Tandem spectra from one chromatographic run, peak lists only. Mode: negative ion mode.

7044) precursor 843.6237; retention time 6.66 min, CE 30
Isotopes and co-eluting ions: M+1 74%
130.0871 0.20; 147.0448 0.03; 164.0713 0.23; 382.3102 0.02
416.3157 0.61; 417.3192 0.03; 426.2998 1.00; 427.3039 0.06

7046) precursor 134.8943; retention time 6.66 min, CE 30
117.9178 0.01; 134.8943 1.00

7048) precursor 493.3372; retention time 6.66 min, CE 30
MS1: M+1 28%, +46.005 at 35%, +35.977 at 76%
91.0552 0.02; 147.0447 0.05; 164.0713 0.29; 278.2487 0.02
382.3107 0.04; 426.2999 1.00; 427.3021 0.04; 434.2655 0.04
435.2617 0.42; 436.2626 0.49; 493.3368 0.03

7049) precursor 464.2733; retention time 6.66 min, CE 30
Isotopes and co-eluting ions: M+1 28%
91.0553 0.04; 96.9598 0.12; 147.0445 0.06; 160.8417 0.09
164.0714 0.34; 278.2493 0.02; 382.3109 0.03; 405.2304 0.03
406.2309 0.09; 426.3002 1.00; 427.3044 0.07; 428.3062 0.14

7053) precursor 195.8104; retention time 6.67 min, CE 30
128.0098 0.07; 158.8465 0.03; 160.8418 0.95; 195.8106 1.00

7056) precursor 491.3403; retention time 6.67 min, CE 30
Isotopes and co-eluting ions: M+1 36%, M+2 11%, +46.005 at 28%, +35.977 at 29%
433.2612 1.00; 434.2635 0.05

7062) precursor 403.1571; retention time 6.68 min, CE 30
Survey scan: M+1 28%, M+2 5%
84.9385 0.12; 99.9256 1.00; 100.9256 0.44; 100.9334 0.69
101.9335 0.34; 116.9283 0.66; 117.9284 0.29; 127.9580 0.07
128.9666 0.06; 235.0041 0.07; 236.0081 0.07; 253.0155 0.09
254.0183 0.10; 267.0257 0.05; 293.0426 0.06; 342.1593 0.05
368.1381 0.23; 386.1487 0.27

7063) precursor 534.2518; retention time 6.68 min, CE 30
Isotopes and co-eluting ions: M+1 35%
99.9260 0.02; 100.9335 0.05; 113.0234 0.02; 116.9284 1.00
426.2991 0.03; 465.3012 0.05; 466.3059 0.11; 499.2356 0.03

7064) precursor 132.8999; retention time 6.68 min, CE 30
100.9334 0.22; 115.9204 1.00; 116.9204 0.04; 132.9005 0.13

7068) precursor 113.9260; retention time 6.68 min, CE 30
97.9312 0.03; 113.9260 1.00

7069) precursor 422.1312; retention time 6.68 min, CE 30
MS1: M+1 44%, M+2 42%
99.9258 0.02; 103.9125 0.07; 118.8995 1.00; 119.9076 0.05
130.0872 0.03; 135.9020 0.05; 155.9517 0.02; 190.9208 0.02
386.1542 0.10; 422.1306 0.13

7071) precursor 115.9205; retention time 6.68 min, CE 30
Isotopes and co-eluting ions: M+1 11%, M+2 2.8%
99.9256 0.03; 115.9204 1.00

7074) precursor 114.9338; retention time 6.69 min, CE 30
97.9310 0.02; 99.9256 0.12; 114.9338 1.00

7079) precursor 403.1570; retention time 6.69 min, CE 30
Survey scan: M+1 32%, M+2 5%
84.9384 0.11; 86.9370 0.09; 99.9256 1.00; 100.9257 0.73
100.9336 0.58; 101.9240 0.69; 101.9333 0.44; 102.9314 0.49
116.9284 0.55; 117.9285 0.49; 118.9255 0.36; 236.0063 0.08
237.0076 0.10; 254.0182 0.11; 255.0176 0.15; 343.1599 0.08
369.1391 0.33; 387.1499 0.41

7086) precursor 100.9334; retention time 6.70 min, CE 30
99.9258 0.01; 100.9334 1.00

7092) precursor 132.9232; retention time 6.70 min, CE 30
100.9334 0.22; 115.9204 1.00; 116.9204 0.03; 132.9230 0.41

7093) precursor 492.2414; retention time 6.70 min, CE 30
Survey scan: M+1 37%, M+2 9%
100.9333 0.36; 116.9283 0.02; 129.0554 0.04; 184.9908 0.06
212.0016 0.03; 212.9856 0.07; 346.3103 0.04; 390.2992 0.03
412.2309 0.02; 417.1599 0.02; 430.2412 0.03; 433.2616 1.00
434.2638 0.75; 435.2605 0.02; 446.2354 0.04; 456.2199 0.06
474.2307 0.13; 492.2412 0.14

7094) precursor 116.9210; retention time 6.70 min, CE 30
99.9256 1.00

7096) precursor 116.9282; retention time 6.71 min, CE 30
99.9256 0.02; 116.9284 1.00

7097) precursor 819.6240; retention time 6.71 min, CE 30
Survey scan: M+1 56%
116.9282 0.14; 130.0870 0.07; 147.0446 0.03; 164.0713 0.22
281.2476 0.02; 327.2896 0.02; 382.3117 0.02; 392.3156 0.33
426.2998 1.00; 427.3035 0.06

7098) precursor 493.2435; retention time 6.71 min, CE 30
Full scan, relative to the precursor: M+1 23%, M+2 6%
100.9334 0.44; 101.9335 0.14; 129.0555 0.05; 184.9906 0.06
185.9913 0.04; 212.9839 0.06; 213.9869 0.05; 347.3139 0.04
413.2329 0.03; 418.1635 0.03; 431.2429 0.04; 433.2622 0.12
434.2639 1.00; 435.2617 0.94; 447.2376 0.05; 457.2217 0.09
475.2330 0.16; 493.2433 0.17

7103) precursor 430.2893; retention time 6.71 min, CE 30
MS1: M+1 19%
100.9335 0.03; 116.9282 0.02; 130.0871 0.30; 154.9438 0.02
172.9545 0.03; 173.9556 0.02; 392.3156 1.00; 393.3186 0.06
394.3219 0.12

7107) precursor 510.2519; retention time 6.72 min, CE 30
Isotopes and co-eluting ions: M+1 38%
100.9338 0.12; 116.9283 1.00; 117.9287 0.02; 130.0870 0.03
152.9958 0.10; 183.8558 0.05; 208.8817 0.02; 216.1316 0.02
281.2468 0.03; 333.8460 0.02; 423.2487 0.04; 442.3315 0.05
474.2379 0.03; 475.2382 0.22; 492.1778 0.02

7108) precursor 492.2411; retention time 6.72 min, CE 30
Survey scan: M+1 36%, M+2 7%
100.9333 0.19; 101.9335 0.12; 102.9313 0.10; 129.0553 0.03
164.0714 0.08; 186.9898 0.03; 214.9862 0.03; 404.1768 0.03
414.2329 0.02; 419.1632 0.03; 426.2996 0.23; 432.2438 0.03
434.2642 0.08; 435.2619 1.00; 436.2628 0.97; 448.2381 0.04
458.2213 0.07; 476.2335 0.14

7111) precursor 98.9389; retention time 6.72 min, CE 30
97.9310 0.01; 98.9389 1.00

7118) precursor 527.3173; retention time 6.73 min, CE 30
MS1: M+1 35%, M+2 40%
63.0060 0.04; 100.9332 0.18; 101.9336 0.09; 102.9317 0.07
116.9286 0.13; 160.8414 0.05; 200.8589 0.13; 392.3152 0.64
404.1755 0.07; 433.2614 0.42; 434.2636 1.00; 435.2586 0.05
466.2236 0.04; 482.2136 0.05

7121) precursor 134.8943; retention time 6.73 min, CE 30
134.8677 0.02; 134.8943 1.00; 134.9157 0.01; 134.9212 0.01

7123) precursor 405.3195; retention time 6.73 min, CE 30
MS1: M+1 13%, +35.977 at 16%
99.9257 0.05; 100.9255 0.05; 100.9335 0.04; 101.9238 0.04
101.9326 0.02; 102.9316 0.03; 114.0923 0.02; 116.0714 0.85
116.9281 0.06; 117.0750 0.22; 117.9286 0.02; 118.9268 0.02
361.3307 0.05; 369.1372 0.02; 387.1486 0.03; 405.3192 1.00

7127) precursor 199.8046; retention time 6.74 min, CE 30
99.9257 0.07; 118.1510 0.02; 162.8387 0.54; 164.8356 0.47
199.8046 1.00

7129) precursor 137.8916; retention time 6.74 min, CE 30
136.8915 0.05; 137.8914 1.00; 138.0193 0.01

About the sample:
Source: Mus musculus
Mass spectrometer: Thermo Orbitrap Exploris 120
Strain: C57BL/6J
Material: ileal contents
Time: 8 weeks
Treatment: saline control (gavage)
Dose: 0 mg/kg
Extract: 80% methanol-water
Title: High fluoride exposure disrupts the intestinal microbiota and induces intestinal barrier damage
